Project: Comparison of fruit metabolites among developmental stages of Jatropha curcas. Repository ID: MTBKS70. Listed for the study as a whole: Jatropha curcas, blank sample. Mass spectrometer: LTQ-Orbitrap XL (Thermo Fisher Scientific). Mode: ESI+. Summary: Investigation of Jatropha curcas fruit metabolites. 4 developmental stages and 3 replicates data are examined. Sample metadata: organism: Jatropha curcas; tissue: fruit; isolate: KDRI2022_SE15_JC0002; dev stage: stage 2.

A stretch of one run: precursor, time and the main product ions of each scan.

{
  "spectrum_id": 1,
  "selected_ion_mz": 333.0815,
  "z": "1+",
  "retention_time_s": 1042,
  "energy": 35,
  "ms2": {"171.1498": 2,"287.0724": 1,"296.9041": 2,"304.9431": 1,"315.0083": 100}
}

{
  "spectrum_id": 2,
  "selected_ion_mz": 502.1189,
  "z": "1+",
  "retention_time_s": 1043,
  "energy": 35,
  "ms2": {"153.0995": 5,"171.0694": 10,"261.1107": 1,"278.2819": 2,"278.9810": 7,"295.9471": 2,"296.9534": 24,"314.9478": 100,"448.9352": 3,"467.0716": 8,"483.2068": 2,"483.8900": 6}
}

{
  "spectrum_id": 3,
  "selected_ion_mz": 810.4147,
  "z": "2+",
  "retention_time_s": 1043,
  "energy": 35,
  "ms2": {"308.2104": 5,"421.3051": 2,"439.2237": 3,"456.2521": 4,"538.3061": 4,"665.8265": 12,"666.5043": 13,"671.4989": 3,"679.8692": 50,"680.5235": 43,"681.4300": 5,"722.0952": 2,"722.7101": 21,"723.6063": 5,"727.6459": 6,"728.4935": 5,"736.3962": 100,"737.1273": 99,"788.0958": 28,"789.1158": 7,"793.2709": 9,"793.9022": 3,"794.5240": 4,"801.7553": 24,"802.6329": 4,"994.4316": 7,"995.5312": 4,"1065.5066": 16,"1066.4817": 7,"1067.4058": 2,"1164.4719": 35,"1165.4556": 20,"1166.4761": 7,"1221.5487": 12,"1222.5767": 10,"1223.4844": 3}
}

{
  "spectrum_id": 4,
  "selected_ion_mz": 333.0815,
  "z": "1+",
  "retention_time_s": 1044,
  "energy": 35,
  "ms2": {"171.0629": 2,"286.9958": 2,"297.1105": 3,"315.0410": 100,"323.8033": 2}
}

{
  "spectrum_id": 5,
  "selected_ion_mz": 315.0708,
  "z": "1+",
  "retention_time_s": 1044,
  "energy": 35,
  "ms2": {"109.1021": 1,"126.9798": 3,"145.0857": 1,"152.9635": 100,"154.0047": 3,"171.0013": 13,"195.0147": 2,"237.0136": 2,"261.0931": 2,"279.0663": 5,"297.0195": 23,"298.1823": 2}
}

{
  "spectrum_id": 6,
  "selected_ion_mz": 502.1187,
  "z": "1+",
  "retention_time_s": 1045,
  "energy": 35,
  "ms2": {"153.0528": 5,"171.0661": 12,"261.0580": 1,"278.3050": 3,"279.0025": 7,"296.0743": 4,"296.9849": 22,"314.9124": 100,"448.8671": 4,"466.9540": 8,"483.1473": 3,"484.5132": 51}
}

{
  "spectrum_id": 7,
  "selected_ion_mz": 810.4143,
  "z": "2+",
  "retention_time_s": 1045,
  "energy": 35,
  "ms2": {"308.1634": 3,"439.1562": 2,"456.2299": 3,"538.2892": 1,"555.2678": 2,"609.2710": 1,"626.2838": 2,"657.7368": 1,"665.8769": 11,"666.5550": 8,"680.0295": 48,"681.0663": 11,"722.6971": 15,"723.6782": 3,"728.2867": 5,"736.5917": 100,"737.5563": 18,"788.0666": 17,"788.9664": 4,"792.8345": 2,"793.6038": 6,"794.6227": 1,"801.4854": 5,"802.0875": 9,"994.4170": 5,"995.3837": 2,"1065.4226": 7,"1066.5035": 5,"1164.4512": 21,"1165.5022": 12,"1166.6104": 4,"1221.5017": 7,"1222.5498": 4,"1223.5161": 2,"1358.7832": 1,"1359.7115": 1}
}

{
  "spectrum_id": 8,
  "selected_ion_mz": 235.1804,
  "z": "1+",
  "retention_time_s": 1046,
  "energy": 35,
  "ms2": {"86.0520": 100,"87.0976": 55,"151.0841": 5,"166.0719": 39,"208.0252": 1,"218.1950": 2,"221.1627": 1}
}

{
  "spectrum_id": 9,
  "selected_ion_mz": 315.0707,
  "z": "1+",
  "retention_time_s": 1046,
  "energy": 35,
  "ms2": {"109.0672": 1,"127.0604": 3,"153.0440": 100,"154.0273": 4,"171.0512": 14,"194.9536": 2,"237.0740": 2,"261.1308": 2,"279.0926": 4,"297.0144": 25,"298.0847": 1}
}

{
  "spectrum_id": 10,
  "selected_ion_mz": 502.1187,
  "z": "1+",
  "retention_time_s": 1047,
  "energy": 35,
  "ms2": {"153.0266": 5,"171.0695": 11,"261.0123": 2,"278.2620": 2,"278.9270": 8,"296.8111": 25,"314.8926": 100,"448.6609": 4,"466.9819": 9,"482.9330": 3,"484.4999": 49}
}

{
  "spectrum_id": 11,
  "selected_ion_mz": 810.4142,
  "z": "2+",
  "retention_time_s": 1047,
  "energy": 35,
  "ms2": {"308.2082": 5,"456.2493": 4,"538.1650": 4,"555.2775": 3,"626.2974": 2,"665.9004": 13,"666.5752": 13,"679.8480": 51,"680.5772": 44,"681.5688": 4,"722.3251": 13,"723.1381": 15,"727.7529": 5,"728.5491": 4,"736.3844": 100,"737.0818": 94,"738.0544": 6,"780.1015": 3,"787.8548": 14,"788.7823": 15,"793.1885": 10,"794.0389": 5,"801.4207": 8,"802.0782": 15,"994.3594": 7,"995.4304": 4,"1065.5193": 13,"1066.4977": 7,"1067.4861": 2,"1164.4991": 33,"1165.5707": 19,"1166.6238": 6,"1221.4788": 13,"1222.5674": 9,"1223.5692": 3,"1358.5906": 3}
}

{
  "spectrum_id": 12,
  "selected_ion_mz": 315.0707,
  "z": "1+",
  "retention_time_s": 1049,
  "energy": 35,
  "ms2": {"127.0757": 2,"153.0276": 100,"154.0959": 2,"170.9932": 13,"195.1166": 1,"236.0839": 2,"237.0393": 3,"261.0884": 2,"266.0354": 1,"278.0501": 3,"279.0197": 5,"286.1724": 1,"295.9894": 3,"297.0794": 26,"298.1214": 1}
}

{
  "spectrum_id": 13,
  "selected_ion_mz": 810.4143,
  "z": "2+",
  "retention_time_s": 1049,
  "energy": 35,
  "ms2": {"308.2186": 2,"439.2304": 1,"456.2435": 3,"538.3195": 1,"555.2740": 2,"626.3120": 1,"666.0496": 11,"667.0166": 2,"680.0443": 45,"681.0785": 10,"682.4247": 1,"722.5934": 11,"723.6780": 3,"727.6696": 3,"728.3513": 1,"736.6144": 100,"737.5432": 18,"738.6999": 1,"780.5483": 1,"788.0971": 16,"789.1539": 3,"793.2016": 4,"794.1159": 3,"801.8260": 23,"802.5135": 6,"994.4219": 4,"995.4367": 2,"1065.4055": 8,"1066.4784": 4,"1067.5468": 2,"1164.4214": 18,"1165.5209": 11,"1166.5544": 4,"1221.4695": 7,"1222.5481": 5,"1223.6340": 1}
}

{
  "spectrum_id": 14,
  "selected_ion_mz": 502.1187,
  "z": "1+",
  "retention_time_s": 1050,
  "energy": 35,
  "ms2": {"153.0753": 8,"171.1187": 14,"260.1635": 6,"261.1893": 1,"277.8122": 1,"278.9234": 8,"295.7683": 3,"296.9545": 24,"314.9889": 100,"322.9063": 1,"339.3481": 1,"355.3110": 1,"356.1223": 1,"368.8722": 1,"371.3376": 1,"375.9258": 2,"379.2051": 1,"437.2091": 2,"465.4401": 1,"466.4175": 4,"467.1728": 10,"481.0383": 1,"483.0236": 5,"484.6547": 45}
}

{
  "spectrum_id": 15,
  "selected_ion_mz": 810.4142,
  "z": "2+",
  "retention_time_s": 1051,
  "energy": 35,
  "ms2": {"308.2749": 3,"439.1830": 2,"456.3341": 2,"538.2747": 1,"555.2613": 2,"665.9057": 7,"666.5618": 7,"667.5806": 1,"671.1999": 1,"679.8708": 28,"680.6250": 31,"722.3748": 7,"723.1075": 9,"727.7106": 4,"728.5330": 3,"736.6342": 100,"737.5612": 17,"780.4982": 1,"788.1012": 14,"789.0064": 4,"792.5394": 1,"793.2983": 5,"794.0705": 3,"801.8662": 12,"994.4590": 3,"995.4022": 2,"1065.4738": 8,"1066.5090": 5,"1164.4165": 17,"1165.5320": 11,"1166.4789": 4,"1221.5056": 7,"1222.5049": 5,"1223.4919": 2,"1358.5219": 2,"1359.5872": 1}
}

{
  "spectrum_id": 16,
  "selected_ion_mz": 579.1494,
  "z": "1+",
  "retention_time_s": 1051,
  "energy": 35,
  "ms2": {"229.1927": 2,"247.1339": 24,"248.0603": 1,"259.1434": 7,"271.1006": 12,"272.2194": 1,"273.0988": 1,"275.1237": 8,"276.1863": 1,"283.0886": 3,"287.1419": 4,"289.0485": 24,"291.0366": 59,"292.1444": 4,"299.0258": 1,"301.0452": 20,"302.2729": 2,"303.1915": 9,"333.0214": 2,"367.2122": 3,"409.0051": 60,"410.0534": 10,"411.1679": 11,"412.1237": 2,"421.1177": 4,"426.9380": 100,"428.0861": 15,"435.2429": 4,"439.1054": 5,"453.0458": 4,"543.1137": 2,"544.1807": 4,"548.7372": 4,"549.5569": 4,"560.9634": 7,"562.1649": 22}
}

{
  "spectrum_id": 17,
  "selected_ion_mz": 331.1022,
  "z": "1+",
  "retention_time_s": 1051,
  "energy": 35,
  "ms2": {"116.0994": 3,"169.0544": 2,"193.0428": 3,"211.1120": 29,"215.1019": 3,"235.0173": 31,"236.2177": 1,"247.1994": 3,"259.1631": 1,"265.0856": 11,"277.0745": 32,"278.1909": 1,"295.0349": 20,"309.1848": 6,"312.9983": 100,"314.0987": 3,"317.8109": 2}
}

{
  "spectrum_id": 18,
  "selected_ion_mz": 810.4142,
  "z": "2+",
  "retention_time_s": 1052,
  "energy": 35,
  "ms2": {"308.2252": 3,"456.2585": 2,"533.6074": 1,"538.3211": 2,"555.2691": 2,"626.3661": 2,"666.1607": 14,"666.9960": 4,"672.2240": 1,"680.1835": 58,"681.0610": 11,"722.7747": 15,"723.6104": 5,"728.0236": 4,"736.0475": 2,"736.7049": 100,"737.4944": 30,"787.9957": 5,"788.7817": 14,"793.3134": 3,"794.0529": 5,"801.5877": 6,"802.2834": 55,"994.3625": 4,"995.4072": 3,"1065.5217": 7,"1066.5518": 7,"1067.5442": 2,"1137.5222": 2,"1164.4216": 17,"1165.5031": 21,"1166.5510": 6,"1221.4055": 7,"1222.5190": 10,"1223.5642": 3,"1359.6168": 2}
}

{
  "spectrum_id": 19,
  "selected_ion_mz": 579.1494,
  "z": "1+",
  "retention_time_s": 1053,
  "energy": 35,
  "ms2": {"229.0729": 2,"247.0621": 23,"248.1581": 2,"259.1040": 5,"271.1304": 12,"273.0995": 2,"275.1379": 10,"283.1787": 3,"287.1219": 5,"289.0545": 29,"291.0103": 59,"292.1127": 4,"299.0789": 2,"301.0385": 20,"302.0911": 3,"303.1420": 8,"333.0939": 2,"367.2764": 5,"409.1120": 67,"410.1537": 12,"411.1266": 11,"412.1652": 2,"421.2068": 3,"426.9663": 100,"428.0547": 15,"435.2673": 3,"439.1490": 3,"452.9824": 5,"526.1203": 2,"542.9998": 3,"544.1354": 10,"548.7018": 8,"549.4317": 3,"560.3461": 3,"561.1476": 5,"562.1394": 59}
}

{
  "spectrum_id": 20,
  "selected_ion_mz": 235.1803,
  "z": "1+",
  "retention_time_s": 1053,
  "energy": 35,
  "ms2": {"86.0512": 100,"166.1539": 4,"217.9930": 1}
}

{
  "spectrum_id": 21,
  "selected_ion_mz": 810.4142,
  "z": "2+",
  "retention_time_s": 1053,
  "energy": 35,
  "ms2": {"308.1832": 3,"439.2108": 2,"456.2061": 3,"538.4013": 2,"555.2877": 3,"666.1813": 22,"667.0347": 4,"671.4191": 2,"680.1298": 79,"681.0043": 11,"722.3938": 8,"723.0855": 15,"727.8194": 3,"728.5734": 2,"736.3898": 57,"737.0020": 100,"738.0062": 3,"788.1378": 20,"788.9056": 6,"793.1628": 6,"793.9595": 6,"801.8318": 50,"802.5037": 27,"994.3682": 6,"995.4434": 3,"1065.4719": 11,"1066.4609": 7,"1067.4171": 3,"1164.4971": 26,"1165.4873": 18,"1166.5094": 5,"1221.4797": 12,"1222.4962": 10,"1223.5255": 4,"1358.5563": 3,"1359.6156": 2}
}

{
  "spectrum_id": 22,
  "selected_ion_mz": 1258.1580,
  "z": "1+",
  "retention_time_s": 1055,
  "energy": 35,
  "ms2": {"433.1008": 3,"461.0704": 31,"462.1111": 6,"478.9493": 28,"480.0880": 3,"532.9307": 1,"608.0171": 2,"812.9252": 2,"856.1218": 2,"883.9116": 2,"923.0695": 4,"940.9153": 17,"941.9973": 5,"958.9187": 100,"960.0577": 21,"966.8601": 2,"967.9630": 1,"976.9221": 1,"994.4484": 1,"995.0663": 4,"995.9741": 2,"1012.9540": 26,"1014.0101": 6,"1025.2800": 2,"1026.0134": 1,"1069.3024": 1,"1069.9639": 10,"1070.9807": 4,"1087.9392": 66,"1089.0491": 15,"1128.7488": 40,"1129.8929": 9,"1182.9333": 7,"1183.9956": 2,"1239.8506": 5,"1240.9025": 3}
}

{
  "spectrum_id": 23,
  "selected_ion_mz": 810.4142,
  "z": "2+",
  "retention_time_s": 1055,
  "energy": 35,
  "ms2": {"308.1555": 2,"456.1585": 2,"537.9950": 1,"555.1693": 1,"609.2368": 1,"626.3578": 2,"666.1419": 11,"667.0638": 4,"679.8259": 28,"680.5777": 26,"681.6048": 2,"722.3664": 5,"723.1284": 7,"724.1429": 1,"727.6705": 3,"736.6115": 100,"737.6308": 19,"787.9214": 9,"788.6931": 7,"793.2470": 3,"794.1085": 3,"801.4146": 5,"802.0631": 25,"994.3918": 4,"995.4883": 3,"996.5113": 1,"1065.4326": 9,"1066.4889": 4,"1067.5144": 1,"1164.5104": 15,"1165.5516": 11,"1166.5309": 4,"1221.4988": 7,"1222.6375": 4,"1223.5515": 2,"1358.6362": 1}
}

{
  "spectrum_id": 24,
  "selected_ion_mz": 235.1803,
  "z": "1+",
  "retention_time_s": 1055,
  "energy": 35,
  "ms2": {"86.0717": 100,"87.0780": 55,"151.1217": 5,"166.1554": 41,"190.0501": 2,"218.0429": 5,"221.1947": 1}
}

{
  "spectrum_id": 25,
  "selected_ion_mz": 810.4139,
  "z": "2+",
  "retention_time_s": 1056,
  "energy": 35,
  "ms2": {"308.2648": 3,"439.2125": 3,"456.2000": 2,"538.2100": 1,"555.3000": 2,"611.4727": 1,"626.3835": 2,"665.7977": 8,"666.5112": 7,"679.8072": 29,"680.5074": 34,"681.5367": 4,"722.5677": 18,"723.4957": 3,"727.1669": 1,"728.1081": 4,"736.6360": 100,"737.5573": 16,"788.0435": 18,"789.0186": 5,"793.1714": 9,"794.1359": 3,"801.8275": 16,"802.6216": 3,"994.3704": 4,"995.3470": 2,"1065.4363": 10,"1066.4277": 6,"1067.4331": 2,"1164.4768": 21,"1165.4974": 12,"1166.4583": 5,"1221.5112": 9,"1222.5427": 4,"1223.4480": 3,"1358.5394": 2}
}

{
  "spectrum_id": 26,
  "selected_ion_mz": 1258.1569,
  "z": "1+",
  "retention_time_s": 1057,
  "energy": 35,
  "ms2": {"433.0718": 3,"461.0423": 39,"462.0630": 5,"463.2333": 1,"479.0090": 27,"480.0415": 3,"481.0906": 1,"532.8698": 2,"607.9769": 2,"812.9738": 2,"855.7983": 1,"883.9329": 2,"923.0403": 2,"924.0115": 1,"941.0282": 20,"942.1221": 5,"958.3068": 9,"959.0107": 100,"959.9608": 17,"984.9099": 2,"994.9879": 7,"996.2142": 2,"1012.9180": 24,"1014.0457": 7,"1025.8391": 3,"1051.9509": 1,"1069.9183": 10,"1071.0023": 3,"1087.8691": 70,"1088.8650": 13,"1128.7463": 40,"1129.9547": 6,"1182.8242": 7,"1183.8605": 2,"1239.8848": 6,"1241.0286": 2}
}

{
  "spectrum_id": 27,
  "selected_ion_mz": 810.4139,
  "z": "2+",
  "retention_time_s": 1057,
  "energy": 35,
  "ms2": {"308.2473": 3,"439.1570": 2,"456.2097": 2,"538.3461": 2,"611.4282": 1,"626.2747": 2,"666.0434": 13,"667.1093": 3,"680.1124": 48,"680.9026": 9,"681.5219": 5,"722.6033": 12,"723.5637": 4,"727.7871": 4,"728.7032": 2,"736.6026": 100,"737.5586": 27,"738.5889": 1,"787.7760": 6,"788.4532": 11,"789.4788": 3,"793.1507": 3,"794.0465": 5,"801.7922": 27,"802.5731": 6,"994.4396": 5,"995.5766": 2,"1065.4968": 9,"1066.5173": 4,"1067.4614": 1,"1164.3943": 20,"1165.4314": 13,"1166.5303": 6,"1221.4978": 7,"1222.4338": 5,"1223.5090": 3}
}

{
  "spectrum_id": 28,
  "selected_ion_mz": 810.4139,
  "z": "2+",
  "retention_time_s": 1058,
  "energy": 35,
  "ms2": {"308.2113": 2,"439.2874": 2,"456.2000": 2,"538.3884": 2,"555.2773": 1,"666.0412": 12,"667.0034": 3,"671.4988": 1,"679.8932": 31,"680.5488": 25,"681.5013": 4,"722.6434": 11,"723.5146": 4,"727.5379": 2,"728.4590": 3,"736.6177": 100,"737.6249": 19,"787.7969": 8,"788.5587": 11,"793.2816": 6,"794.0724": 2,"794.8840": 2,"801.8171": 28,"802.6733": 8,"994.3747": 3,"995.4456": 2,"1065.4880": 10,"1066.5104": 4,"1067.5900": 1,"1164.4659": 18,"1165.5039": 10,"1166.4836": 3,"1221.5398": 9,"1222.5249": 5,"1223.5837": 2,"1358.4335": 2}
}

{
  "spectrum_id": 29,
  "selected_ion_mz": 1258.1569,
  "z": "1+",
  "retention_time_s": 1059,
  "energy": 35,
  "ms2": {"433.0721": 3,"461.0435": 35,"461.9809": 6,"478.9973": 27,"480.0421": 3,"532.9083": 2,"608.0054": 2,"813.0452": 2,"856.0306": 2,"884.0480": 3,"922.9808": 4,"923.9384": 2,"940.9375": 19,"941.9307": 4,"958.3563": 10,"958.9904": 100,"960.0496": 20,"966.7561": 2,"984.8693": 1,"994.9952": 5,"995.9464": 2,"1012.3710": 2,"1013.0470": 25,"1014.0398": 5,"1025.8947": 4,"1051.9010": 1,"1069.8915": 9,"1071.0427": 3,"1087.8651": 65,"1088.9900": 12,"1128.6947": 41,"1129.8424": 7,"1182.9104": 9,"1183.9531": 3,"1239.7791": 7,"1240.9896": 2}
}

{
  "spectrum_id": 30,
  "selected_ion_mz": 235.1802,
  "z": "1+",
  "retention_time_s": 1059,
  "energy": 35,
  "ms2": {"86.0016": 100,"87.0482": 57,"151.0331": 5,"166.0659": 49,"218.0468": 3,"221.1022": 2}
}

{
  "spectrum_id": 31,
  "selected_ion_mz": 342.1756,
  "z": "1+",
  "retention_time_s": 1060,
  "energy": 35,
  "ms2": {"117.0427": 14,"127.1494": 4,"162.9702": 100,"210.0405": 2,"274.1024": 1,"297.2233": 1,"311.2249": 1,"321.7191": 2,"323.1342": 17}
}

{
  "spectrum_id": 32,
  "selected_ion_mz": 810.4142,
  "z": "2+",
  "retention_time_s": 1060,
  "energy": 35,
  "ms2": {"308.1911": 4,"439.1762": 3,"456.1956": 3,"538.2800": 3,"555.2637": 2,"626.3146": 2,"665.8887": 12,"666.5778": 11,"679.8686": 45,"680.5480": 41,"681.5803": 4,"722.6711": 17,"723.5994": 5,"727.7296": 4,"728.5291": 4,"736.4517": 100,"737.1284": 68,"738.0573": 4,"788.1061": 20,"789.0991": 5,"793.2007": 9,"794.1982": 5,"801.7363": 16,"802.5125": 4,"994.3849": 6,"995.4440": 3,"1065.4718": 11,"1066.4435": 7,"1067.4391": 3,"1164.4062": 26,"1165.4502": 18,"1166.5548": 6,"1221.4863": 12,"1222.5314": 6,"1223.5283": 4,"1358.5289": 3}
}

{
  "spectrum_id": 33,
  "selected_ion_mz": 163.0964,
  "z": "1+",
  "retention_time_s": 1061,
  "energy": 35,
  "ms2": {"81.0117": 4,"89.0045": 35,"93.0191": 2,"97.0260": 1,"100.9204": 11,"102.0835": 3,"106.9616": 100,"117.0318": 73,"118.1531": 2,"120.0083": 53,"121.0314": 10,"122.0672": 2,"127.0876": 12,"131.0736": 66,"132.0323": 4,"132.9153": 3,"134.1540": 6,"135.0605": 19,"136.0070": 3,"141.1813": 5,"144.0698": 15,"145.0889": 50,"146.0436": 3,"146.9947": 4,"150.1071": 3,"153.1449": 3}
}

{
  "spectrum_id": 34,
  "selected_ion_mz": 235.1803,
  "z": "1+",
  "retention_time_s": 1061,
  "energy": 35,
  "ms2": {"86.0833": 100,"87.0609": 51,"151.1764": 6,"166.0942": 49,"218.0970": 3,"221.1393": 1}
}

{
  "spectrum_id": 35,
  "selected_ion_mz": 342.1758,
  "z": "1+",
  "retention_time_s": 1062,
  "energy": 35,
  "ms2": {"117.1249": 13,"118.1419": 2,"127.1272": 3,"162.9146": 100,"210.1726": 1,"322.0349": 3,"322.6985": 1}
}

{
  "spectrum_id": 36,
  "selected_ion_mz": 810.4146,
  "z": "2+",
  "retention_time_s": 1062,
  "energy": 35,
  "ms2": {"308.2167": 5,"456.2381": 4,"538.2397": 4,"555.3082": 3,"666.0182": 21,"667.0379": 5,"671.5440": 3,"679.7862": 44,"680.5214": 50,"681.4885": 4,"722.6353": 20,"723.6029": 6,"727.6533": 6,"728.6353": 4,"736.3369": 100,"737.1193": 95,"780.4330": 2,"788.1343": 23,"789.1084": 5,"793.3110": 9,"794.1672": 4,"801.2905": 4,"801.9224": 18,"994.4631": 5,"995.3777": 4,"1065.4216": 14,"1066.4097": 7,"1067.4371": 3,"1136.6422": 3,"1164.4380": 32,"1165.4916": 20,"1166.5709": 5,"1221.5023": 13,"1222.5342": 9,"1223.5609": 3,"1358.4349": 3}
}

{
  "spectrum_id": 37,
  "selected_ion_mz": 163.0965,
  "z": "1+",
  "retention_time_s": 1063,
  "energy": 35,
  "ms2": {"81.1113": 4,"83.0466": 1,"85.0718": 2,"89.0183": 33,"93.0940": 2,"97.1222": 1,"98.9271": 1,"101.0031": 10,"102.0844": 3,"107.0611": 100,"108.1011": 1,"117.0389": 52,"118.0591": 1,"120.0049": 50,"121.0475": 12,"122.0272": 2,"123.0234": 2,"127.0256": 10,"131.0373": 97,"132.0312": 7,"135.0640": 19,"136.1237": 3,"141.0379": 4,"141.8678": 3,"144.0515": 16,"145.0438": 47,"146.0523": 3,"146.8763": 3,"148.1058": 1,"150.1721": 1,"150.9543": 1,"153.0212": 2,"154.1590": 1}
}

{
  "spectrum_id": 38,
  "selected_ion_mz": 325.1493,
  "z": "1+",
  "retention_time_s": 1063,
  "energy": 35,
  "ms2": {"109.1190": 2,"114.8568": 3,"117.1329": 9,"127.0507": 5,"145.0233": 2,"159.1162": 5,"162.9106": 54,"166.1692": 3,"167.1280": 3,"223.1389": 6,"225.2393": 3,"235.1049": 8,"244.1294": 4,"247.2428": 2,"249.1084": 3,"252.9026": 3,"255.1194": 4,"261.0583": 8,"265.1078": 11,"277.1829": 12,"279.2333": 10,"280.1738": 9,"281.1998": 6,"289.1407": 9,"293.3397": 2,"294.0904": 2,"295.1841": 3,"297.0077": 9,"298.0641": 3,"302.9653": 3,"307.2075": 100,"308.0952": 4,"310.7777": 3,"312.8288": 3,"316.2980": 6,"317.1217": 2}
}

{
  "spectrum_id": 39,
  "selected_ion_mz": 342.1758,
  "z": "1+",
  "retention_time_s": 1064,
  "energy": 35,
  "ms2": {"117.0213": 15,"127.1097": 3,"163.1106": 100,"274.1107": 4,"279.0782": 1,"297.2791": 3,"299.0744": 1,"311.1150": 1,"313.3092": 1,"321.3325": 2,"323.0106": 25,"325.7849": 1,"332.8430": 2}
}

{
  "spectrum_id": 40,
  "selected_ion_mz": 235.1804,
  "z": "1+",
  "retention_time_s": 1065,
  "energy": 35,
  "ms2": {"86.0781": 100,"166.0901": 4,"216.9816": 2}
}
